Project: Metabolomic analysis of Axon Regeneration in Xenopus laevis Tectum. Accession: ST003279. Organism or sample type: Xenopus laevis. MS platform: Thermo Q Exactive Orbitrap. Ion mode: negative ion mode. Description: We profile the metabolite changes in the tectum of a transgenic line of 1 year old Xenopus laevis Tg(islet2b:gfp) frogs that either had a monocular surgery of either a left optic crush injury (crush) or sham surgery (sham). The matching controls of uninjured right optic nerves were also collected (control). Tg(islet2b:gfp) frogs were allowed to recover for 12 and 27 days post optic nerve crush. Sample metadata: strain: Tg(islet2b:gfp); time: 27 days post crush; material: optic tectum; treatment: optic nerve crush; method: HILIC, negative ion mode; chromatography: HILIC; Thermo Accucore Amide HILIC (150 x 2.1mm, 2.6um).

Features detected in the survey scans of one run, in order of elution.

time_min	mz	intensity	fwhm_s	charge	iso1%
9.38	159.9786	4.1e3	12	-	-
9.38	196.9465	3.9e3	14	-	-
9.38	208.9342	3.8e3	20	-	-
9.38	119.9459	3.7e3	20	-	-
9.38	160.9753	3.5e3	20	-	-
9.38	84.9499	3.2e3	9	-	-
9.38	294.9537	2.9e3	12	-	-
9.38	158.9903	2.7e3	25	-	-
9.38	168.8355	2.7e3	22	-	-
9.38	105.9593	2.5e3	31	-	-
9.38	130.9564	2.2e3	19	-	-
9.38	332.9224	2.0e3	9	-	-
9.38	330.9640	2.0e3	14	-	-
9.38	75.0075	1.7e3	9	-	-
9.38	422.2305	1.4e3	9	-	-
9.38	219.0967	1.3e3	9	-	-
9.38	215.0325	1.2e3	9	-	-
9.40	87.7097	1.2e3	7	-	-
9.45	172.9935	4.7e3	6	-	-
9.47	87.7153	1.6e3	36	-	-
9.49	105.0182	1.3e4	4	-	-
9.63	180.9725	2.9e4	7	-	-
9.63	105.0182	2.9e4	6	-	-
9.63	158.9777	2.4e4	4	-	-
9.63	208.0644	2.0e4	8	-	-
9.63	248.9606	1.3e4	7	-	-
9.63	226.9659	7.4e3	6	-	-
9.63	235.0836	4.4e3	9	-	-
9.63	421.2272	4.3e3	7	-	-
9.63	87.7138	1.8e3	7	-	-
9.66	172.0873	3.2e4	7	-	-
9.66	87.7146	1.7e3	7	-	-
9.68	174.9555	7.8e3	9	-	-
9.68	119.0339	6.8e3	8	-	-
9.68	316.9483	5.5e3	4	-	-
9.68	196.9465	3.2e3	10	-	-
9.68	344.9795	1.2e3	5	-	-
9.73	87.7180	1.6e3	17	-	-
9.78	789.3935	1.2e3	8	-	-
9.80	87.7085	1.3e3	13	-	-
9.82	92.0058	1.5e4	10	-	-
9.82	102.9556	1.5e4	10	-	-
9.82	132.8669	9.3e3	6	-	-
9.82	82.9529	7.9e3	13	-	-
9.82	134.8639	6.1e3	10	-	-
9.82	93.0067	5.1e3	10	-	-
9.82	107.9927	4.3e3	8	-	-
9.89	80.9736	3.8e4	4	-	-
9.89	102.9556	1.2e4	6	-	-
9.94	174.9554	3.4e4	5	-	-
9.94	180.9724	3.4e4	3	-	-
9.94	190.9280	3.3e4	6	-	-
9.94	208.0644	2.9e4	4	-	-
9.94	170.8702	2.8e4	8	-	-
9.94	158.9778	2.5e4	4	1	11
9.94	172.8672	1.8e4	6	-	-
9.94	134.8641	1.7e4	6	-	-
9.94	204.9437	1.2e4	6	-	-
9.94	188.9712	1.1e4	8	-	-
9.94	180.8991	1.1e4	9	-	-
9.94	127.0003	1.1e4	4	-	-
9.94	242.9436	1.1e4	6	-	-
9.94	248.9606	1.1e4	3	-	-
9.94	421.2272	1.1e4	6	-	-
9.94	210.0614	9.2e3	8	-	-
9.94	166.8325	8.9e3	6	-	-
9.94	172.9935	8.5e3	4	-	-
9.94	189.9310	8.2e3	6	-	-
9.94	119.0339	8.0e3	8	-	-
9.94	258.9160	7.5e3	6	-	-
9.94	170.9436	7.1e3	12	-	-
9.94	184.8859	6.9e3	6	-	-
9.94	235.0836	6.2e3	9	-	-
9.94	218.0933	6.0e3	9	-	-
9.94	226.9659	5.7e3	8	-	-
9.94	186.8830	4.6e3	6	-	-
9.94	170.8325	4.6e3	6	-	-
9.94	316.9481	4.5e3	5	-	-
9.94	182.8961	4.4e3	6	-	-
9.94	208.9343	4.2e3	5	-	-
9.94	187.8605	3.9e3	6	-	-
9.94	104.9527	3.6e3	5	-	-
9.94	238.9317	3.4e3	9	-	-
9.94	136.8611	3.1e3	6	-	-
9.94	113.9879	3.0e3	12	-	-
9.94	196.9466	2.9e3	12	-	-
9.94	194.9882	2.9e3	8	-	-
9.94	262.9764	2.9e3	12	-	-
9.94	272.9319	2.7e3	8	-	-
9.94	172.9406	2.6e3	6	-	-
9.94	194.9148	2.5e3	12	-	-
9.94	257.9191	2.4e3	7	-	-
9.94	105.9593	2.3e3	8	-	-
9.94	140.9851	1.9e3	14	-	-
9.94	212.9790	1.8e3	15	-	-
9.94	228.9028	1.8e3	6	-	-
9.94	384.9358	1.3e3	12	-	-
9.94	87.7096	1.3e3	15	-	-
9.97	789.3798	1.5e3	19	-	-
9.97	87.7117	1.2e3	25	-	-
